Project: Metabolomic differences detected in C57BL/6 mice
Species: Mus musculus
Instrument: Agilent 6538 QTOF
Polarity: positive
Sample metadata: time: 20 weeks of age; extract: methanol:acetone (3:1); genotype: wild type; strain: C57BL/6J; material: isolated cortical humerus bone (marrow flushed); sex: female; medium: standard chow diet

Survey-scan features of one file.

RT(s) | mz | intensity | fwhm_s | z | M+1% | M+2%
217 | 272.178 | 4.1e3 | 5 | - | - | -
217 | 180.133 | 2.9e3 | 8 | - | - | -
217 | 654.708 | 2.7e3 | 23 | - | - | -
217 | 526.769 | 2.7e3 | 15 | - | - | -
217 | 712.667 | 2.6e3 | 16 | - | - | -
217 | 714.664 | 2.6e3 | 16 | - | - | -
217 | 683.385 | 2.5e3 | 16 | 2 | 48 | -
217 | 334.834 | 2.5e3 | 12 | - | - | -
217 | 702.638 | 2.4e3 | 16 | - | - | -
217 | 190.140 | 2.2e3 | 11 | - | - | -
217 | 906.600 | 2.2e3 | 20 | - | - | -
217 | 412.844 | 2.1e3 | 8 | - | - | -
217 | 276.875 | 1.7e3 | 12 | - | - | -
217 | 168.133 | 1.2e3 | 11 | - | - | -
218 | 254.821 | 7.4e3 | 11 | - | - | -
218 | 266.846 | 7.2e3 | 12 | - | - | -
218 | 196.860 | 5.8e3 | 11 | - | - | -
218 | 264.850 | 5.8e3 | 15 | - | - | -
218 | 392.792 | 5.5e3 | 12 | - | - | -
218 | 576.693 | 3.5e3 | 16 | - | - | -
218 | 627.265 | 3.4e3 | 8 | - | - | -
218 | 458.779 | 3.1e3 | 16 | - | - | -
218 | 440.717 | 2.9e3 | 10 | - | - | -
218 | 644.682 | 2.7e3 | 16 | - | - | -
218 | 780.653 | 2.6e3 | 19 | - | - | -
218 | 268.844 | 2.5e3 | 15 | - | - | -
218 | 770.628 | 2.4e3 | 14 | - | - | -
218 | 394.786 | 2.4e3 | 12 | - | - | -
218 | 1125.644 | 2.4e3 | 12 | - | - | -
218 | 750.564 | 2.3e3 | 11 | - | - | -
218 | 324.805 | 2.3e3 | 14 | - | - | -
218 | 372.735 | 2.1e3 | 8 | - | - | -
218 | 520.728 | 2.1e3 | 10 | - | - | -
218 | 404.814 | 1.8e3 | 18 | - | - | -
218 | 764.587 | 1.7e3 | 8 | - | - | -
218 | 754.561 | 1.6e3 | 7 | - | - | -
218 | 506.705 | 1.6e3 | 10 | - | - | -
218 | 203.051 | 1.5e3 | 5 | - | - | -
218 | 692.607 | 1.5e3 | 10 | - | - | -
218 | 822.546 | 1.4e3 | 7 | - | - | -
218 | 946.495 | 1.3e3 | 10 | - | - | -
220 | 138.904 | 4.3e3 | 11 | - | - | -
220 | 382.759 | 3.6e3 | 10 | - | - | -
220 | 390.796 | 3.5e3 | 15 | - | - | -
220 | 272.793 | 3.3e3 | 11 | - | - | -
220 | 384.762 | 2.9e3 | 7 | - | - | -
220 | 568.662 | 2.4e3 | 8 | - | - | -
220 | 684.576 | 2.3e3 | 8 | - | - | -
220 | 240.230 | 2.3e3 | 14 | - | - | -
220 | 380.761 | 2.2e3 | 12 | - | - | -
220 | 772.618 | 2.1e3 | 16 | - | - | -
220 | 634.655 | 2.1e3 | 7 | - | - | -
220 | 636.646 | 2.1e3 | 10 | - | - | -
220 | 282.821 | 2.0e3 | 25 | - | - | -
220 | 430.692 | 2.0e3 | 8 | - | - | -
220 | 510.705 | 2.0e3 | 10 | - | - | -
220 | 432.686 | 2.0e3 | 8 | - | - | -
220 | 888.537 | 1.9e3 | 12 | - | - | -
220 | 972.496 | 1.8e3 | 11 | - | - | -
220 | 500.672 | 1.8e3 | 8 | - | - | -
220 | 498.674 | 1.7e3 | 8 | - | - | -
220 | 962.468 | 1.7e3 | 7 | - | - | -
220 | 730.641 | 1.6e3 | 10 | - | - | -
220 | 914.540 | 1.5e3 | 12 | - | - | -
220 | 708.578 | 1.5e3 | 8 | - | - | -
220 | 710.579 | 1.3e3 | 11 | - | - | -
220 | 810.522 | 1.3e3 | 8 | - | - | -
220 | 958.519 | 1.2e3 | 7 | - | - | -
221 | 258.812 | 4.5e3 | 12 | - | - | -
221 | 450.747 | 3.8e3 | 14 | - | - | -
221 | 398.735 | 2.8e3 | 10 | - | - | -
221 | 270.792 | 2.3e3 | 11 | - | - | -
221 | 720.608 | 2.1e3 | 11 | - | - | -
221 | 1108.472 | 1.4e3 | 11 | - | - | -
221 | 556.634 | 1.4e3 | 10 | - | - | -
221 | 844.555 | 1.3e3 | 10 | - | - | -
221 | 210.886 | 1.3e3 | 8 | - | - | -
221 | 900.563 | 1.2e3 | 7 | - | - | -
223 | 460.777 | 3.8e3 | 19 | - | - | -
223 | 466.724 | 2.5e3 | 11 | - | - | -
223 | 609.304 | 2.4e3 | 10 | - | - | -
223 | 200.857 | 2.0e3 | 11 | - | - | -
223 | 582.638 | 2.0e3 | 11 | - | - | -
223 | 280.824 | 1.8e3 | 18 | - | - | -
223 | 396.737 | 1.7e3 | 8 | - | - | -
223 | 856.584 | 1.6e3 | 15 | - | - | -
223 | 956.523 | 1.4e3 | 12 | - | - | -
223 | 1014.479 | 1.3e3 | 14 | - | - | -
224 | 222.864 | 5.7e3 | 22 | - | - | -
224 | 408.763 | 4.3e3 | 16 | - | - | -
224 | 402.822 | 3.1e3 | 22 | - | - | -
224 | 406.768 | 2.4e3 | 18 | - | - | -
224 | 594.662 | 2.3e3 | 11 | - | - | -
224 | 524.679 | 2.2e3 | 10 | - | - | -
224 | 818.551 | 2.0e3 | 8 | - | - | -
224 | 456.695 | 2.0e3 | 11 | - | - | -
224 | 718.611 | 1.7e3 | 8 | - | - | -
224 | 212.835 | 1.6e3 | 10 | - | - | -
224 | 340.779 | 1.3e3 | 8 | - | - | -
225 | 224.862 | 3.9e3 | 25 | - | - | -
225 | 660.657 | 2.3e3 | 11 | - | - | -
225 | 476.747 | 2.1e3 | 14 | - | - | -
225 | 728.640 | 2.1e3 | 16 | - | - | -
225 | 854.587 | 2.0e3 | 16 | - | - | -
225 | 974.581 | 1.6e3 | 19 | - | - | -
225 | 672.681 | 1.5e3 | 10 | - | - | -
225 | 1149.719 | 1.4e3 | 12 | - | - | -
225 | 214.833 | 1.4e3 | 8 | - | - | -
225 | 904.510 | 1.4e3 | 10 | - | - | -
225 | 590.666 | 1.3e3 | 8 | - | - | -
225 | 100.914 | 1.3e3 | 18 | - | - | -
227 | 200.162 | 3.0e3 | 18 | - | - | -
227 | 602.695 | 2.7e3 | 15 | - | - | -
227 | 202.175 | 2.3e3 | 26 | - | - | -
227 | 534.709 | 2.2e3 | 18 | - | - | -
227 | 754.647 | 1.9e3 | 11 | - | - | -
227 | 912.542 | 1.7e3 | 11 | - | - | -
227 | 846.559 | 1.7e3 | 12 | - | - | -
227 | 896.568 | 1.6e3 | 15 | - | - | -
227 | 1024.511 | 1.4e3 | 14 | - | - | -
227 | 794.630 | 1.4e3 | 8 | - | - | -
228 | 1165.694 | 2.6e3 | 12 | - | - | -
228 | 208.152 | 2.5e3 | 16 | - | - | -
228 | 544.735 | 2.2e3 | 22 | - | - | -
228 | 542.740 | 2.0e3 | 22 | - | - | -
228 | 980.527 | 1.7e3 | 15 | - | - | -
228 | 786.601 | 1.5e3 | 14 | - | - | -
228 | 600.698 | 1.5e3 | 15 | - | - | -
228 | 1022.500 | 1.4e3 | 7 | - | - | -
229 | 602.328 | 5.1e3 | 10 | 2 | 81 | -
229 | 604.318 | 4.8e3 | 8 | 1 | 42 | -
229 | 597.829 | 3.2e3 | 11 | - | - | -
229 | 664.928 | 2.8e3 | 15 | - | - | -
229 | 612.725 | 2.4e3 | 23 | - | - | -
229 | 806.655 | 2.4e3 | 23 | - | - | -
229 | 1153.692 | 2.3e3 | 16 | 1 | 59 | -
229 | 554.765 | 2.3e3 | 31 | - | - | -
229 | 1169.667 | 2.2e3 | 18 | 1 | 70 | -
229 | 484.785 | 2.1e3 | 23 | - | - | -
229 | 908.592 | 2.1e3 | 16 | - | - | -
229 | 922.570 | 2.0e3 | 18 | - | - | -
229 | 116.887 | 1.9e3 | 23 | - | - | -
229 | 610.730 | 1.8e3 | 15 | - | - | -
229 | 798.625 | 1.7e3 | 10 | - | - | -
229 | 464.233 | 1.7e3 | 10 | - | - | -
229 | 992.553 | 1.6e3 | 8 | - | - | -
229 | 424.737 | 1.6e3 | 16 | - | - | -
229 | 924.571 | 1.6e3 | 12 | - | - | -
229 | 348.806 | 1.6e3 | 18 | - | - | -
229 | 990.560 | 1.5e3 | 12 | - | - | -
229 | 782.646 | 1.4e3 | 11 | - | - | -
229 | 1032.544 | 1.4e3 | 8 | - | - | -
231 | 597.336 | 7.5e3 | 11 | - | - | -
231 | 223.140 | 7.1e3 | 11 | - | - | -
231 | 418.794 | 3.4e3 | 22 | - | - | -
231 | 671.292 | 3.4e3 | 10 | - | - | -
231 | 416.797 | 2.8e3 | 22 | - | - | -
231 | 672.419 | 2.7e3 | 11 | - | - | -
231 | 664.937 | 2.5e3 | 18 | - | - | -
231 | 890.619 | 2.5e3 | 15 | - | - | -
231 | 759.393 | 2.1e3 | 7 | - | - | -
231 | 864.613 | 2.0e3 | 15 | - | - | -
231 | 736.670 | 1.8e3 | 12 | - | - | -
231 | 1000.589 | 1.6e3 | 12 | - | - | -
231 | 948.574 | 1.5e3 | 10 | - | - | -
231 | 218.170 | 1.4e3 | 23 | - | - | -
231 | 1058.546 | 1.4e3 | 5 | - | - | -
232 | 318.157 | 7.0e3 | 12 | 2 | 29 | -
232 | 282.043 | 6.5e3 | 44 | - | - | -
232 | 410.847 | 3.7e3 | 12 | - | - | -
232 | 391.188 | 2.8e3 | 10 | - | - | -
232 | 738.673 | 2.7e3 | 22 | - | - | -
232 | 552.768 | 2.3e3 | 19 | - | - | -
232 | 916.626 | 2.0e3 | 14 | - | - | -
232 | 360.833 | 2.0e3 | 22 | - | - | -
232 | 227.158 | 1.9e3 | 42 | - | - | -
232 | 474.752 | 1.8e3 | 23 | - | - | -
232 | 796.631 | 1.8e3 | 12 | - | - | -
232 | 832.661 | 1.7e3 | 10 | - | - | -
232 | 892.616 | 1.6e3 | 8 | - | - | -
232 | 696.686 | 1.5e3 | 14 | - | - | -
232 | 628.703 | 1.5e3 | 15 | - | - | -
232 | 762.674 | 1.4e3 | 12 | - | - | -
232 | 374.813 | 1.3e3 | 12 | - | - | -
232 | 1136.563 | 1.3e3 | 11 | - | - | -
233 | 234.891 | 8.1e3 | 33 | - | - | -
233 | 318.164 | 5.6e3 | 10 | - | - | -
233 | 426.825 | 4.9e3 | 20 | - | - | -
233 | 681.323 | 4.6e3 | 10 | - | - | -
233 | 428.825 | 3.4e3 | 14 | - | - | -
233 | 342.862 | 3.4e3 | 30 | - | - | -
233 | 670.680 | 2.7e3 | 23 | - | - | -
233 | 636.409 | 2.5e3 | 10 | - | - | -
233 | 688.741 | 2.4e3 | 22 | - | - | -
233 | 816.682 | 2.4e3 | 11 | - | - | -
233 | 442.800 | 2.2e3 | 15 | - | - | -
233 | 748.697 | 2.2e3 | 18 | - | - | -
233 | 486.778 | 2.0e3 | 22 | - | - | -
233 | 790.684 | 2.0e3 | 14 | - | - | -
233 | 932.603 | 1.9e3 | 16 | - | - | -
